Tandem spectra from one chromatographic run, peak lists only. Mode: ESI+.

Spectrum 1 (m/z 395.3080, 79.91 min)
Product m/z|height
151.086|5
183.097|4
207.130|5
237.118|5
247.217|5
251.115|5
267.155|4
277.139|6
293.236|7
305.188|5
307.198|14
321.316|6
323.274|4
335.189|21
336.306|8
337.317|8
338.267|11
351.185|8
352.234|6
359.230|6
377.237|100
378.398|25

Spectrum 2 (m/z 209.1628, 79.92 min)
Product m/z|height
97.057|3
99.043|3
109.146|7
110.083|4
112.062|3
113.031|2
125.119|3
126.124|9
137.154|6
138.154|4
139.005|11
140.122|8
149.062|30
151.036|17
152.019|90
163.103|12
164.072|2
165.013|7
166.174|14
167.058|13
191.080|100
192.100|39

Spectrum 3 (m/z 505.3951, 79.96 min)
Product m/z|height
209.129|5
221.068|9
280.979|7
283.215|5
301.759|7
325.103|5
335.278|5
356.355|5
364.343|12
366.050|6
423.234|9
429.285|17
445.440|19
447.186|29
448.160|10
461.530|18
469.403|9
475.483|6
483.447|5
487.347|100
488.336|31
489.256|13

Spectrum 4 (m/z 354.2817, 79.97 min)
Product m/z|height
103.028|100
175.070|68
336.252|7
337.202|30

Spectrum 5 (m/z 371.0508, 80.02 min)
Product m/z|height
129.019|9
146.972|9
171.058|4
195.002|27
203.190|5
219.137|4
241.181|12
259.249|35
268.236|5
268.985|8
286.682|4
295.053|13
297.211|4
299.242|8
311.049|21
313.171|5
328.945|100
330.019|6
352.288|6
353.229|45
354.022|5
355.060|54

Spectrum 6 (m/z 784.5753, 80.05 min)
Product m/z|height
184.018|100
185.123|6
528.273|2
601.628|6
643.616|11
724.636|8
725.573|60
726.569|23
749.711|2
766.508|13
767.656|5

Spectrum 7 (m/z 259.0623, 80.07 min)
Product m/z|height
97.126|7
135.058|10
157.101|7
161.125|25
163.065|10
173.166|8
181.877|7
185.128|8
188.107|8
199.045|71
200.069|21
201.035|28
202.155|23
203.156|17
216.221|37
217.057|55
218.175|8
222.985|7
230.223|12
231.132|16
241.052|100
242.116|63

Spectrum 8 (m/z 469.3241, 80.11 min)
Product m/z|height
213.110|5
235.115|5
306.975|6
309.222|5
329.187|40
330.129|11
339.197|8
351.198|5
357.114|6
381.355|8
391.325|5
393.436|5
407.291|6
409.265|18
411.263|14
423.355|9
425.325|6
433.270|5
434.065|5
451.321|100
452.293|44
460.921|8

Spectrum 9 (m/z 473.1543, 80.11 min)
Product m/z|height
103.075|14
116.967|21
134.978|2
167.152|3
195.034|100
237.081|38
267.115|2
361.153|17
417.215|26

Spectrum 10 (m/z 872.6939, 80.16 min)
Product m/z|height
184.011|53
185.078|7
210.187|3
287.224|4
313.268|2
525.476|2
549.459|4
551.461|37
573.526|12
575.525|48
577.604|11
599.574|47
601.546|6
627.608|3
687.725|5
689.669|3
812.531|5
837.849|9
854.109|3
854.945|10
855.754|100
856.840|3

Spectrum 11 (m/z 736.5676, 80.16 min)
Product m/z|height
124.999|3
184.072|100
185.076|24
186.076|10

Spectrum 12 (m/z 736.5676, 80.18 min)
Product m/z|height
183.988|100
184.989|29
186.064|12
439.438|6
519.507|10
547.538|3
552.622|4
595.615|4
663.421|7
678.568|3
701.481|7
718.574|11
719.565|7

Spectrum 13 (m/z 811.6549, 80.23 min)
Product m/z|height
183.987|100
184.985|4
538.531|2
617.840|2
628.542|5
670.659|3
751.536|6
752.570|30
753.521|15
769.505|2
793.632|20

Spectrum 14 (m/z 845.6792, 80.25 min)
Product m/z|height
184.007|100
185.071|15
186.023|2
660.580|2
786.583|2
827.742|18
828.820|7

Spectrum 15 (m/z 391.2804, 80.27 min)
Product m/z|height
71.085|10
113.068|30
148.942|100
166.960|17
261.082|20
279.064|99
294.293|3
331.277|2
333.085|3
373.280|15
374.275|8

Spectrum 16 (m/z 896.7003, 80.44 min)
Product m/z|height
184.019|56
293.220|5
311.293|6
313.284|5
549.582|6
551.539|100
575.528|23
577.510|9
597.580|9
599.583|17
601.519|5
623.622|32
625.668|3
711.722|4
811.738|10
836.710|3
837.744|10
838.758|5
861.804|5
878.843|11
879.838|81
880.791|4

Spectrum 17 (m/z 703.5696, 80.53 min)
Product m/z|height
183.995|100
339.254|6
340.248|5
364.306|21
365.238|14
685.548|24
703.569|6

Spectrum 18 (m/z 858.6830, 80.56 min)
Product m/z|height
183.985|100
196.161|3
504.533|3
528.470|2
537.623|3
594.383|2
602.335|7
675.581|3
688.743|3
689.692|3
717.622|18
770.713|4
798.298|5
799.489|35
800.567|10
822.745|2
840.763|21
841.779|9
858.687|14

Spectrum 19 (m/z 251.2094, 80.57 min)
Product m/z|height
124.155|11
138.176|8
139.112|14
141.148|4
153.189|9
154.078|100
169.196|4
178.129|4
179.146|28
180.184|17
191.131|48
193.124|20
194.140|42
195.159|5
205.198|6
207.105|6
208.197|9
209.183|6
215.202|7
223.152|5
233.170|54
234.180|38

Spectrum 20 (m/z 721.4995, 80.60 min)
Product m/z|height
183.994|100
185.012|40
267.195|5
313.351|5
337.347|7
443.363|5
465.375|5
493.389|5
509.376|5
537.600|21
551.321|7
580.590|12
591.438|10
597.489|12
604.560|6
623.695|5
645.234|8
649.598|5
661.533|8
663.529|7
703.611|54
704.552|11

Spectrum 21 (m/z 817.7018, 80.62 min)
Product m/z|height
183.963|100
184.901|14
186.026|4
676.605|4
677.560|2
759.697|2
774.630|3
775.622|2
799.040|4
799.709|22
800.611|5

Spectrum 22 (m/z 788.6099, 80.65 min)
Product m/z|height
184.022|100
185.002|16
186.084|2
648.640|6
649.563|9
729.804|5
730.520|3
746.554|4
747.470|9
771.766|12
772.857|3

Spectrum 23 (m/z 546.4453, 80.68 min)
Product m/z|height
127.104|4
156.170|4
193.121|4
213.178|4
237.120|7
256.212|4
285.271|4
325.249|4
352.761|7
358.870|4
447.364|93
455.265|4
470.350|9
472.333|5
484.538|6
486.459|16
487.329|22
488.367|22
489.213|4
527.776|5
528.527|65
529.478|100

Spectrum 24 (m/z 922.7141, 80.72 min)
Product m/z|height
311.271|8
313.220|6
575.582|19
576.528|6
577.534|100
593.550|3
599.563|4
601.564|16
603.664|6
623.553|24
625.582|17
649.542|38
686.412|4
837.678|38
838.860|3
840.312|3
862.546|3
864.735|4
887.749|9
904.617|9
905.775|83
906.755|3

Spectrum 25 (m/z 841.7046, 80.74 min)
Product m/z|height
183.962|100
184.864|4
496.491|8
641.513|2
656.476|8
657.659|3
658.692|10
729.308|3
756.570|59
757.660|2
781.533|8
782.602|73
783.629|11
805.905|2
811.154|3
823.751|46
824.641|12

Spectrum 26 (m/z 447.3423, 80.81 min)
Product m/z|height
99.065|16
141.079|71
148.940|5
289.072|100
307.117|30
429.418|2
430.972|4

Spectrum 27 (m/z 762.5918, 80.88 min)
Product m/z|height
183.977|100
185.051|6
607.462|3
621.583|11
622.527|2
663.416|40
704.642|4
719.550|9
744.603|10
745.614|3

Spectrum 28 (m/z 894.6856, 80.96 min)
Product m/z|height
184.016|60
547.542|5
549.533|43
573.544|10
575.515|11
593.638|5
595.558|7
597.534|12
599.634|7
608.477|7
621.574|17
623.516|6
649.452|6
711.610|17
809.768|17
834.912|23
835.633|100
836.536|15
859.894|5
876.083|7
876.719|11
877.753|50

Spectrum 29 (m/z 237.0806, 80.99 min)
Product m/z|height
116.967|65
117.970|32
130.088|2
134.977|5
146.971|3
178.121|7
184.070|3
195.034|50
196.038|100

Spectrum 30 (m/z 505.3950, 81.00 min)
Product m/z|height
167.085|10
307.291|8
311.226|9
319.204|14
363.399|9
364.255|14
377.360|10
417.165|9
429.272|10
431.248|12
444.472|9
445.282|31
447.289|30
448.330|8
455.209|8
459.432|12
460.355|9
461.467|8
470.370|8
487.408|100
488.358|71
496.852|10

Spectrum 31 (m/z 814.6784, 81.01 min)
Product m/z|height
183.980|100
184.970|12
673.535|9
755.522|2
756.652|3
771.477|5
796.064|3
796.713|18

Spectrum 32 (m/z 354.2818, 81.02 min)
Product m/z|height
103.048|100
175.005|63
336.399|7
337.192|32

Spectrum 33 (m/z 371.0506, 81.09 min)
Product m/z|height
129.035|15
146.982|8
195.004|23
237.181|4
241.209|17
244.217|5
259.182|26
260.171|4
268.295|5
269.112|9
287.074|3
294.982|15
309.290|4
311.114|16
313.136|4
328.131|4
328.992|100
330.048|4
352.223|8
353.162|50
354.159|9
355.060|50

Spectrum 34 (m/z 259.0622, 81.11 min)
Product m/z|height
123.134|18
147.071|10
149.088|21
151.158|16
157.088|21
159.166|11
169.124|12
184.132|9
189.194|10
190.039|10
197.042|14
199.144|56
201.129|25
202.079|31
203.012|18
217.187|56
218.047|12
225.080|14
231.860|11
241.062|100
242.139|39
250.759|25

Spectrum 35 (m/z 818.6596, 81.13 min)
Product m/z|height
184.030|100
185.039|13
186.076|5
496.405|2
521.558|3
522.609|3
548.707|3
581.542|2
602.673|5
634.617|4
664.637|5
678.580|8
759.556|6
760.525|4
761.590|4
775.798|3
776.629|8
777.722|3
801.732|19
802.675|11

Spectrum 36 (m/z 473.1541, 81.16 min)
Product m/z|height
103.075|10
116.967|19
134.976|2
167.153|3
195.034|100
237.081|36
305.090|2
325.158|3
361.154|11
417.216|22

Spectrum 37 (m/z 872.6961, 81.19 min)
Product m/z|height
183.997|55
185.011|11
185.990|4
269.209|2
287.174|3
313.285|6
551.511|29
573.401|16
575.549|47
577.488|9
599.595|44
600.724|3
601.615|10
627.488|5
687.681|5
731.794|3
812.630|4
813.612|4
814.584|3
837.705|9
854.775|9
855.766|100

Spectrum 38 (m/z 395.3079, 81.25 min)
Product m/z|height
109.132|10
113.116|5
151.115|5
209.056|6
227.096|7
237.073|5
263.272|4
279.156|11
283.219|5
291.219|5
296.210|4
311.258|4
321.219|10
331.212|6
335.202|24
337.028|16
349.284|7
351.872|9
353.149|4
359.237|11
377.306|100
378.201|25

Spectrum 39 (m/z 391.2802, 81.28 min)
Product m/z|height
113.081|38
148.947|94
166.931|25
253.230|2
260.994|27
279.110|100
294.313|4
333.217|3
355.365|2
373.244|11
374.212|7

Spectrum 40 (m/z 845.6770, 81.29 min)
Product m/z|height
183.978|100
184.947|17
185.976|3
524.575|3
660.580|2
704.751|3
786.586|4
827.766|13
828.790|5

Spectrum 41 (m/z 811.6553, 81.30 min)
Product m/z|height
183.952|100
184.904|5
538.491|3
628.625|6
670.666|2
726.571|3
751.536|7
752.515|33
753.521|15
793.652|21
794.823|3

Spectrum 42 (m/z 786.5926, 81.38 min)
Product m/z|height
183.998|100
185.098|3
645.526|9
646.520|4
727.588|3
728.612|6
743.568|8
744.484|2
768.741|10
769.740|2

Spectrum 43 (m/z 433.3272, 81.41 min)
Product m/z|height
85.095|28
99.128|19
127.085|76
141.035|59
148.961|16
208.953|7
211.027|9
239.292|4
275.029|100
289.035|99
293.171|28
303.184|4
307.161|22
318.980|11
320.872|87
322.314|9
323.007|51
323.993|4
357.436|4
373.241|9
415.349|33
416.353|18

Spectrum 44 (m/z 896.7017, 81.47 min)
Product m/z|height
184.009|53
287.210|4
293.278|4
311.153|12
313.224|5
549.481|7
551.505|99
575.488|27
577.518|9
597.645|8
599.491|27
600.130|4
601.612|6
623.530|31
625.584|6
651.595|5
811.725|15
836.664|5
837.637|13
838.630|7
878.841|12
879.782|100

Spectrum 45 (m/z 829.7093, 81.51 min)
Product m/z|height
183.986|100
184.946|6
688.732|5
770.406|15
771.511|5
811.671|37

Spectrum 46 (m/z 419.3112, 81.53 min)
Product m/z|height
71.086|7
85.105|13
113.126|2
127.041|56
141.148|4
148.951|9
195.160|3
261.040|4
275.050|100
293.097|29
345.350|3
347.374|3
359.218|4
361.058|2
363.168|5
375.247|2
377.065|7
383.376|3
401.269|26
402.180|7
403.137|2

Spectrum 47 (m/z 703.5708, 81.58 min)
Product m/z|height
183.995|100
339.237|5
340.288|6
364.207|20
365.232|18
605.516|2
685.564|31
686.467|5

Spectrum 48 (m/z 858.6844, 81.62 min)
Product m/z|height
183.973|100
196.164|6
504.289|3
561.465|2
601.652|3
602.669|2
612.582|2
674.728|2
675.703|4
699.156|3
717.660|10
735.405|3
798.526|9
799.541|23
800.543|7
812.571|2
822.659|3
840.728|14
841.755|5
842.775|3

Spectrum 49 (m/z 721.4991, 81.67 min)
Product m/z|height
171.088|4
184.024|100
185.098|14
385.254|4
461.472|4
465.551|7
523.668|4
537.592|16
547.365|5
571.148|3
575.619|5
579.733|4
580.619|5
597.490|12
645.507|4
647.691|4
661.579|18
663.485|8
666.622|5
685.511|5
692.345|7
703.452|34

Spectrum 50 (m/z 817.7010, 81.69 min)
Product m/z|height
184.044|100
184.999|15
186.048|5
676.657|6
677.685|3
758.705|4
759.637|3
775.621|4
799.747|20
800.691|6

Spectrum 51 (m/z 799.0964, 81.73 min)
Product m/z|height
183.950|89
184.945|12
414.238|9
491.369|8
525.480|10
552.489|14
599.590|8
604.970|12
615.513|7
655.548|16
656.839|19
657.597|100
658.581|37
675.714|16
739.447|78
740.599|76
741.562|22
755.549|75
756.516|49
780.523|29
781.744|60
782.582|11

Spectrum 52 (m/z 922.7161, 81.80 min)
Product m/z|height
293.189|3
311.150|11
313.203|3
339.271|4
575.514|23
576.544|6
577.539|100
599.485|5
601.539|22
603.673|4
607.605|3
623.497|24
624.703|3
625.518|21
648.768|3
649.577|29
837.686|47
863.608|5
864.661|4
887.749|6
904.880|6
905.816|94

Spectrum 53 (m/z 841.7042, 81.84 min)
Product m/z|height
183.965|100
184.958|2
447.336|3
495.451|3
496.488|8
655.658|2
656.719|8
658.612|11
756.586|47
757.437|3
767.413|4
781.730|15
782.627|48
783.609|12
784.688|2
805.728|5
809.665|3
823.818|30
824.791|6

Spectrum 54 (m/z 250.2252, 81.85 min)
Product m/z|height
138.055|100
138.827|5
140.145|13
152.135|3
153.137|30
178.093|50
179.103|36
190.119|35
191.233|6
192.209|6
193.136|51
193.929|3
206.098|2
207.243|2
208.180|7
209.158|3
222.203|2
232.145|14
233.251|16

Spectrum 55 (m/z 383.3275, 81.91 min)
Product m/z|height
95.045|6
121.154|6
135.147|6
137.127|7
157.140|6
163.163|16
175.160|18
191.022|7
239.178|13
251.229|6
253.237|10
267.248|8
271.301|9
309.384|9
323.329|15
325.272|13
327.106|37
347.301|7
355.284|6
365.270|100
366.310|11
383.326|68

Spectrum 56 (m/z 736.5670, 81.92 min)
Product m/z|height
184.072|100
185.075|26
186.076|11

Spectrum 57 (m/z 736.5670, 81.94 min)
Product m/z|height
184.006|100
184.992|33
186.021|15
376.321|2
439.447|9
519.511|8
547.379|3
552.485|2
595.545|3
606.457|2
663.719|4
676.493|2
678.573|4
693.659|3
701.682|6
718.599|16
719.664|7

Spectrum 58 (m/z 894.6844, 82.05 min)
Product m/z|height
183.969|28
311.260|4
547.578|5
549.441|22
573.586|5
575.569|8
595.499|6
597.576|7
599.659|3
621.603|8
623.512|5
649.604|5
709.695|6
710.691|4
711.773|18
807.680|3
809.698|18
834.661|10
835.645|100
836.619|16
876.745|13
877.749|34

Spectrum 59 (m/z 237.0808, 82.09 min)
Product m/z|height
90.947|2
116.967|89
117.970|47
134.978|5
178.122|8
189.130|3
195.035|48
196.038|100
210.839|2

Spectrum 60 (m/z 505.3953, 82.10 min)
Product m/z|height
281.303|18
311.195|11
328.852|12
332.344|15
343.243|10
370.260|21
371.318|9
407.218|8
411.225|10
415.365|10
417.377|13
429.315|14
445.285|37
447.462|9
449.236|14
460.469|16
461.998|9
469.445|12
477.402|13
486.477|8
487.466|100
488.475|58

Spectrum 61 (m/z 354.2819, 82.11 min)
Product m/z|height
103.055|100
175.019|65
336.313|6
337.190|28

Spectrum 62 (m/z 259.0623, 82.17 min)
Product m/z|height
109.103|10
121.097|11
138.118|5
146.948|10
157.101|18
162.958|11
165.078|6
179.086|6
186.185|5
188.128|5
197.173|6
199.139|28
200.165|6
201.124|9
203.122|25
205.085|14
213.243|17
217.148|33
218.262|9
231.085|31
241.211|100
242.054|28

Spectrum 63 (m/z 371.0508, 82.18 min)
Product m/z|height
111.087|5
129.072|13
147.101|7
160.964|4
189.146|4
195.081|27
203.108|10
237.084|5
241.207|10
259.221|38
271.039|4
295.057|20
297.112|4
311.072|23
312.070|4
313.088|9
328.978|100
335.264|4
352.273|8
353.232|54
354.313|10
355.084|56

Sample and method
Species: Mus musculus
Preparation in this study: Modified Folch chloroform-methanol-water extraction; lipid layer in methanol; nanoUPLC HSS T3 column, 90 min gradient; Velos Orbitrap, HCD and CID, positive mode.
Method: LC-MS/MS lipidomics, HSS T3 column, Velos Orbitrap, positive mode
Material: lung
Strain: C57BL/6J
Title: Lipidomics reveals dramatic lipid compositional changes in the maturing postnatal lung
